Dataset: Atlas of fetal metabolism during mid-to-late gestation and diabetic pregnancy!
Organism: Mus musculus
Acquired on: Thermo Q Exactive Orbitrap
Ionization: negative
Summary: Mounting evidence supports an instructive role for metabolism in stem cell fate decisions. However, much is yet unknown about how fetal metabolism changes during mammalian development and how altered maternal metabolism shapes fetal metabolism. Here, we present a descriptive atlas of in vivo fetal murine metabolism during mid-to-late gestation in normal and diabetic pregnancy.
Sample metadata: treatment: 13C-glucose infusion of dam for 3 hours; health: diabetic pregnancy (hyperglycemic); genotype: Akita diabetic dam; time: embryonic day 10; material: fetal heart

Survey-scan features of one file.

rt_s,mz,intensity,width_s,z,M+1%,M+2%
618,374.952,3.4e4,21,-,-,-
618,88.995,3.4e4,14,-,-,-
618,263.953,2.5e4,14,-,-,-
618,390.982,2.0e4,24,-,-,-
618,110.024,1.7e4,99,-,-,-
618,264.951,1.4e4,17,-,-,-
622,182.956,1.0e5,202,-,-,-
622,655.112,5.8e4,17,-,-,-
622,353.005,5.7e4,17,-,-,-
622,94.992,5.1e4,71,-,-,-
622,254.982,3.0e4,21,-,-,-
622,234.004,2.2e4,14,-,-,-
622,198.992,1.7e4,17,-,-,-
622,228.205,1.4e4,316,-,-,-
622,158.082,1.3e4,229,-,-,-
625,110.969,2.6e5,17,-,-,-
625,731.103,1.6e5,20,1,29,-
625,588.076,1.5e5,20,1,23,-
625,209.976,1.3e5,17,-,-,-
625,208.947,1.2e5,20,-,-,-
625,228.921,1.1e5,20,-,-,-
625,201.040,7.5e4,20,-,-,-
625,289.950,5.6e4,17,-,-,-
625,300.076,5.5e4,17,-,-,-
625,150.962,5.4e4,17,-,-,-
625,649.096,5.0e4,17,-,-,-
625,610.114,4.8e4,17,-,-,-
625,290.947,4.8e4,13,-,-,-
625,144.945,4.8e4,17,-,-,-
625,132.994,4.5e4,17,-,-,-
625,753.086,4.3e4,17,-,-,-
625,829.078,4.2e4,14,-,-,-
625,230.929,4.1e4,14,-,-,-
625,182.946,4.0e4,23,-,-,-
625,306.924,3.9e4,14,-,-,-
625,667.065,3.9e4,17,-,-,-
625,306.068,3.7e4,14,-,-,-
625,198.015,3.7e4,31,-,-,-
625,154.025,3.3e4,31,-,-,-
625,112.987,3.2e4,14,-,-,-
625,747.070,3.0e4,17,-,-,-
625,244.953,2.5e4,14,-,-,-
625,275.089,2.2e4,14,-,-,-
625,184.938,2.1e4,23,-,-,-
625,212.969,2.1e4,13,-,-,-
625,168.960,2.0e4,17,-,-,-
625,306.912,1.6e4,14,-,-,-
628,709.118,3.0e5,27,1,24,14
628,169.985,1.7e5,13,-,-,-
628,270.940,1.6e5,17,-,-,-
628,287.954,1.5e5,17,-,-,-
628,366.927,1.4e5,17,-,-,-
628,220.940,7.4e4,13,-,-,-
628,128.967,5.5e4,17,-,-,-
628,256.971,5.5e4,13,-,-,-
628,348.915,5.5e4,41,-,-,-
628,269.943,4.6e4,17,-,-,-
628,281.052,4.3e4,17,-,-,-
628,246.062,4.1e4,13,-,-,-
628,365.931,3.8e4,17,-,-,-
628,203.056,3.6e4,34,-,-,-
628,224.911,3.3e4,13,-,-,-
628,159.066,2.1e4,215,-,-,-
628,233.067,2.1e4,37,-,-,-
628,286.925,2.0e4,14,-,-,-
628,554.124,1.9e4,13,-,-,-
628,231.051,1.6e4,37,-,-,-
628,246.932,1.6e4,17,-,-,-
628,118.903,1.3e4,323,-,-,-
632,208.937,2.6e5,13,-,-,-
632,89.009,7.8e4,20,-,-,-
632,261.073,6.2e4,20,-,-,-
632,99.008,5.3e4,20,-,-,-
632,314.897,4.5e4,33,-,-,-
632,88.996,2.9e4,20,-,-,-
632,198.004,2.7e4,33,-,-,-
632,204.999,2.6e4,20,-,-,-
632,328.896,2.5e4,20,-,-,-
632,180.981,2.2e4,37,-,-,-
632,314.947,2.1e4,13,-,-,-
635,267.953,1.0e5,13,-,-,-
635,254.904,9.7e4,23,-,-,-
635,298.954,7.9e4,10,-,-,-
635,194.852,6.0e4,13,-,-,-
635,170.993,5.1e4,20,-,-,-
635,247.057,3.3e4,30,-,-,-
635,186.955,2.9e4,17,-,-,-
635,306.998,2.4e4,27,-,-,-
635,139.969,1.9e4,17,-,-,-
635,404.044,1.8e4,23,-,-,-
638,314.877,3.4e5,13,-,-,-
638,195.927,2.6e5,16,-,-,-
638,336.859,2.6e5,16,-,-,-
638,232.884,1.6e5,16,-,-,-
638,236.938,1.5e5,13,-,-,-
638,308.049,1.5e5,27,-,-,-
638,218.905,1.3e5,16,-,-,-
638,176.916,1.1e5,13,-,-,-
638,98.963,1.0e5,16,-,-,-
638,254.895,1.0e5,16,-,-,-
638,314.865,1.0e5,13,-,-,-
638,96.956,9.9e4,13,-,-,-
638,97.958,9.5e4,16,-,-,-
638,96.984,9.3e4,23,-,-,-
638,406.015,8.6e4,16,-,-,-
638,96.934,8.6e4,16,-,-,-
638,330.842,8.3e4,16,-,-,-
638,96.962,6.9e4,17,-,-,-
638,330.852,6.0e4,16,-,-,-
638,352.833,5.6e4,16,-,-,-
638,79.956,5.4e4,20,-,-,-
638,434.824,5.1e4,13,-,-,-
638,412.841,5.1e4,13,-,-,-
638,136.952,3.4e4,27,-,-,-
638,96.965,3.2e4,10,-,-,-
638,412.854,2.6e4,13,-,-,-
638,184.896,2.6e4,86,-,-,-
638,356.889,2.4e4,16,-,-,-
638,180.942,2.3e4,23,-,-,-
638,217.909,2.1e4,16,-,-,-
638,120.937,2.0e4,27,-,-,-
638,434.836,1.9e4,16,-,-,-
638,132.966,1.7e4,144,-,-,-
642,136.939,1.0e5,27,-,-,-
642,194.917,9.6e4,16,-,-,-
642,238.892,9.0e4,20,-,-,-
642,152.917,8.6e4,27,-,-,-
642,336.869,7.5e4,27,-,-,-
642,134.915,6.8e4,23,-,-,-
642,131.034,6.5e4,27,-,-,-
642,232.875,5.4e4,16,-,-,-
642,238.879,4.8e4,20,-,-,-
642,218.944,4.7e4,23,-,-,-
642,314.887,4.6e4,20,-,-,-
642,296.922,4.5e4,20,-,-,-
642,194.965,4.5e4,13,-,-,-
642,254.866,4.4e4,23,-,-,-
642,374.900,3.7e4,23,-,-,-
642,260.874,3.2e4,23,-,-,-
642,358.840,3.1e4,13,-,-,-
642,427.996,2.8e4,20,-,-,-
642,218.913,2.8e4,16,-,-,-
642,254.857,2.7e4,20,-,-,-
642,175.937,2.7e4,20,-,-,-
642,269.249,1.4e4,264,-,-,-
642,373.903,1.3e4,13,-,-,-
642,128.071,1.2e4,58,-,-,-
645,216.919,2.1e5,30,-,-,-
645,130.022,1.9e5,17,-,-,-
645,158.934,1.1e5,27,-,-,-
645,482.962,1.1e5,27,1,26,-
645,85.028,1.1e5,23,-,-,-
645,183.029,1.1e5,58,-,-,-
645,176.019,8.1e4,17,-,-,-
645,94.992,7.1e4,20,-,-,-
645,272.915,6.5e4,23,-,-,-
645,131.025,6.3e4,13,-,-,-
645,96.963,5.4e4,13,-,-,-
645,288.988,4.8e4,20,-,-,-
645,176.932,4.7e4,27,-,-,-
645,504.930,4.6e4,24,1,30,-
645,158.009,4.3e4,20,-,-,-
645,112.011,3.5e4,20,-,-,-
645,96.971,2.6e4,26,-,-,-
645,290.968,2.6e4,13,-,-,-
645,312.894,2.4e4,27,-,-,-
645,358.851,1.9e4,23,-,-,-
645,366.027,1.6e4,20,-,-,-
648,111.008,1.7e5,20,-,-,-
648,252.915,1.1e5,27,-,-,-
648,348.903,8.7e4,13,-,-,-
648,238.901,6.7e4,27,-,-,-
648,254.992,4.7e4,20,-,-,-
648,192.910,4.4e4,27,-,-,-
648,372.971,4.0e4,14,-,-,-
648,271.926,3.9e4,13,-,-,-
648,224.906,3.8e4,17,-,-,-
648,442.018,3.6e4,20,-,-,-
648,272.923,3.3e4,17,-,-,-
648,86.024,3.2e4,27,-,-,-
648,166.998,3.2e4,17,-,-,-
648,251.962,3.0e4,27,-,-,-
648,282.029,2.8e4,23,-,-,-
648,294.994,2.7e4,17,-,-,-
648,174.908,2.4e4,27,-,-,-
648,330.030,2.2e4,27,-,-,-
648,153.981,2.1e4,13,-,-,-
648,236.912,1.9e4,24,-,-,-
648,294.896,1.9e4,30,-,-,-
648,242.905,1.8e4,20,-,-,-
648,286.004,1.8e4,20,-,-,-
648,214.917,1.7e4,20,-,-,-
648,234.005,1.6e4,13,-,-,-
648,222.016,1.4e4,31,-,-,-
652,189.040,1.5e5,17,-,-,-
652,187.024,1.2e5,21,-,-,-
652,237.025,4.2e4,14,-,-,-
652,194.030,3.4e4,17,-,-,-
652,217.035,2.9e4,38,-,-,-
652,224.020,2.7e4,27,-,-,-
652,260.883,2.3e4,20,-,-,-
652,223.025,2.3e4,17,-,-,-
652,297.047,2.3e4,14,-,-,-
652,417.236,1.9e4,21,-,-,-
652,163.014,1.4e4,17,-,-,-
655,209.009,2.7e5,17,-,-,-
655,155.009,7.5e4,17,-,-,-
655,219.051,6.2e4,21,-,-,-
655,262.057,5.0e4,18,-,-,-
655,354.062,3.1e4,18,-,-,-
655,189.124,2.8e4,21,-,-,-
655,155.020,2.4e4,14,-,-,-
655,190.999,2.3e4,14,-,-,-
655,207.015,2.2e4,27,-,-,-
655,610.091,1.5e4,18,-,-,-
655,244.046,1.5e4,18,-,-,-
655,94.968,1.5e4,60,-,-,-
655,145.949,1.3e4,56,-,-,-
655,232.046,1.3e4,14,-,-,-
655,137.024,1.3e4,316,-,-,-
659,174.947,1.6e5,63,-,-,-
659,136.014,1.1e5,21,-,-,-
659,157.014,6.4e4,18,-,-,-
659,604.071,6.3e4,21,1,41,-
659,252.925,5.2e4,53,-,-,-
659,254.913,3.8e4,66,-,-,-
659,181.014,2.8e4,21,-,-,-
659,606.077,2.3e4,14,-,-,-
659,607.081,2.2e4,14,-,-,-
659,314.906,2.2e4,35,-,-,-
659,139.006,2.0e4,127,-,-,-
659,234.914,1.8e4,46,-,-,-
659,94.976,1.3e4,212,-,-,-
659,312.173,1.3e4,279,-,-,-
662,251.042,5.1e4,21,-,-,-
662,189.073,3.2e4,21,-,-,-
662,154.014,2.8e4,14,-,-,-
662,205.051,1.9e4,21,-,-,-
662,276.896,1.8e4,49,-,-,-
662,285.155,1.7e4,14,-,-,-
662,195.051,1.5e4,49,-,-,-
666,131.082,3.1e5,21,1,6,-
666,158.943,1.2e5,70,-,-,-
666,216.928,1.0e5,49,-,-,-
666,205.035,8.8e4,25,-,-,-
666,173.957,7.4e4,49,-,-,-
666,136.961,6.9e4,74,-,-,-
666,305.048,6.1e4,21,-,-,-
666,182.931,5.9e4,107,-,-,-
666,196.929,5.4e4,63,-,-,-
666,286.014,4.0e4,67,-,-,-
666,154.965,3.2e4,21,-,-,-
666,171.074,3.0e4,21,-,-,-
666,236.922,2.3e4,64,-,-,-
666,220.900,2.1e4,53,-,-,-
666,214.939,2.0e4,67,-,-,-
666,273.024,1.8e4,18,-,-,-
666,251.029,1.8e4,18,-,-,-
666,271.023,1.6e4,21,-,-,-
666,343.064,1.5e4,77,-,-,-
666,161.093,1.5e4,18,-,-,-
666,328.059,1.3e4,60,-,-,-
669,183.004,2.1e5,18,1,6,-
669,139.014,1.9e5,18,-,-,-
669,304.079,1.3e5,18,1,12,-
669,182.897,1.1e5,67,-,-,-
669,174.954,4.4e4,46,-,-,-
669,180.952,3.8e4,67,-,-,-
669,150.970,2.7e4,18,-,-,-
669,481.978,2.6e4,21,-,-,-
669,203.019,2.4e4,32,-,-,-
669,338.989,2.1e4,46,-,-,-
669,134.925,1.9e4,63,-,-,-
669,167.944,1.9e4,53,-,-,-
669,411.090,1.9e4,46,-,-,-
669,94.955,1.9e4,130,-,-,-
669,165.943,1.5e4,64,-,-,-
669,95.024,1.4e4,18,-,-,-
669,184.061,1.4e4,124,-,-,-
669,238.898,1.4e4,49,-,-,-
669,336.888,1.3e4,32,-,-,-
669,316.889,1.2e4,14,-,-,-
673,139.998,8.7e4,21,-,-,-
673,154.947,8.2e4,46,-,-,-
673,192.919,6.4e4,63,-,-,-
673,238.911,3.2e4,49,-,-,-
673,260.893,2.8e4,42,-,-,-
673,264.909,2.3e4,57,-,-,-
673,187.120,2.1e4,21,-,-,-
673,326.061,2.0e4,14,-,-,-
673,240.890,2.0e4,73,-,-,-
673,94.969,1.9e4,50,-,-,-
673,233.924,1.3e4,60,-,-,-
676,232.925,7.9e4,46,-,-,-
676,176.942,7.4e4,70,-,-,-
676,136.949,7.4e4,70,-,-,-
676,224.916,6.9e4,60,-,-,-
676,174.917,2.7e4,67,-,-,-
676,207.004,1.8e4,35,-,-,-
676,274.907,1.7e4,56,-,-,-
676,258.904,1.3e4,46,-,-,-
680,304.062,1.1e5,18,-,-,-
680,159.113,4.7e4,25,-,-,-
680,235.954,4.7e4,46,-,-,-
680,228.932,4.4e4,60,-,-,-
680,422.088,4.2e4,18,-,-,-
680,258.892,2.7e4,63,-,-,-
680,279.073,1.9e4,18,-,-,-
680,312.012,1.6e4,53,-,-,-
680,168.948,1.2e4,57,-,-,-
683,464.098,4.9e4,18,-,-,-
683,185.029,3.7e4,32,-,-,-
683,182.980,3.7e4,110,-,-,-
683,467.109,2.5e4,18,-,-,-
683,244.906,1.8e4,57,-,-,-
683,280.874,1.7e4,57,-,-,-
683,166.965,1.6e4,18,-,-,-
683,272.019,1.5e4,60,-,-,-
683,313.932,1.3e4,57,-,-,-
687,198.015,8.6e4,21,-,-,-
687,170.996,8.4e4,127,-,-,-
687,222.915,5.9e4,67,-,-,-
687,180.958,5.7e4,67,-,-,-
687,126.030,3.4e4,21,-,-,-
687,246.930,3.4e4,57,-,-,-
687,195.992,3.3e4,42,-,-,-
687,189.004,3.1e4,21,-,-,-
687,242.914,2.0e4,60,-,-,-
687,310.903,1.9e4,39,-,-,-
687,307.996,1.6e4,60,-,-,-
687,282.907,1.5e4,49,-,-,-
687,150.937,1.3e4,71,-,-,-
687,234.933,1.2e4,57,-,-,-
690,117.040,3.8e4,333,-,-,-
690,116.982,3.2e4,25,-,-,-
690,290.030,2.3e4,67,-,-,-
690,294.905,1.8e4,67,-,-,-
690,152.971,1.5e4,53,-,-,-
690,156.030,1.5e4,35,-,-,-
690,188.954,1.5e4,70,-,-,-
690,210.918,1.3e4,53,-,-,-
690,190.919,1.3e4,57,-,-,-
690,172.976,1.2e4,49,-,-,-
694,206.937,1.5e4,53,-,-,-
694,312.903,1.4e4,64,-,-,-
698,240.871,2.7e5,18,-,-,-
698,129.018,2.1e5,18,-,-,-
698,237.871,1.7e5,18,-,-,-
698,173.009,1.5e5,21,-,-,-
698,585.048,1.1e5,18,1,15,-
698,242.873,1.1e5,18,-,-,-
698,239.872,1.1e5,18,-,-,-
698,236.871,9.7e4,18,-,-,-
698,582.038,9.4e4,18,1,44,-
698,601.012,7.1e4,18,1,27,26
698,160.892,5.1e4,21,-,-,-
698,318.849,4.6e4,21,-,-,-
698,316.848,3.8e4,18,-,-,-
698,197.009,3.4e4,21,-,-,-
698,584.044,3.0e4,18,-,-,-
698,315.849,3.0e4,25,-,-,-
698,312.850,2.9e4,21,-,-,-
698,158.893,2.7e4,18,-,-,-
698,289.011,2.6e4,18,-,-,-
698,622.993,2.3e4,18,-,-,-
698,320.851,2.0e4,18,-,-,-
698,314.848,1.9e4,18,-,-,-
698,194.952,1.7e4,53,-,-,-
698,402.996,1.6e4,14,-,-,-
698,131.071,1.4e4,316,-,-,-
701,238.870,1.8e5,21,-,-,-
701,234.872,1.5e5,21,-,-,-
701,182.957,9.2e4,67,-,-,-
701,162.893,7.0e4,21,-,-,-
701,159.893,4.3e4,21,-,-,-
701,127.014,3.9e4,21,-,-,-
701,156.894,3.7e4,21,-,-,-
701,161.893,2.7e4,18,-,-,-
701,164.895,2.6e4,21,-,-,-
701,184.954,2.4e4,55,-,-,-
701,317.849,1.9e4,18,-,-,-
701,113.023,1.4e4,161,-,-,-
701,218.031,1.3e4,14,-,-,-
705,183.030,1.1e5,42,-,-,-
705,163.998,5.5e4,28,-,-,-
705,183.004,5.4e4,22,-,-,-
705,360.870,1.9e4,72,-,-,-
705,316.912,1.8e4,29,-,-,-
705,214.934,1.3e4,42,-,-,-
705,180.030,1.3e4,18,-,-,-
708,94.992,1.0e5,57,-,-,-
708,233.031,3.5e4,25,-,-,-
708,112.014,2.6e4,18,-,-,-
708,145.013,1.8e4,18,-,-,-
708,398.873,1.4e4,32,-,-,-
712,156.004,1.4e5,21,-,-,-
712,272.884,5.6e4,171,-,-,-
712,203.019,2.1e4,21,-,-,-
712,338.887,1.7e4,104,-,-,-
715,323.146,1.1e5,24,1,14,-
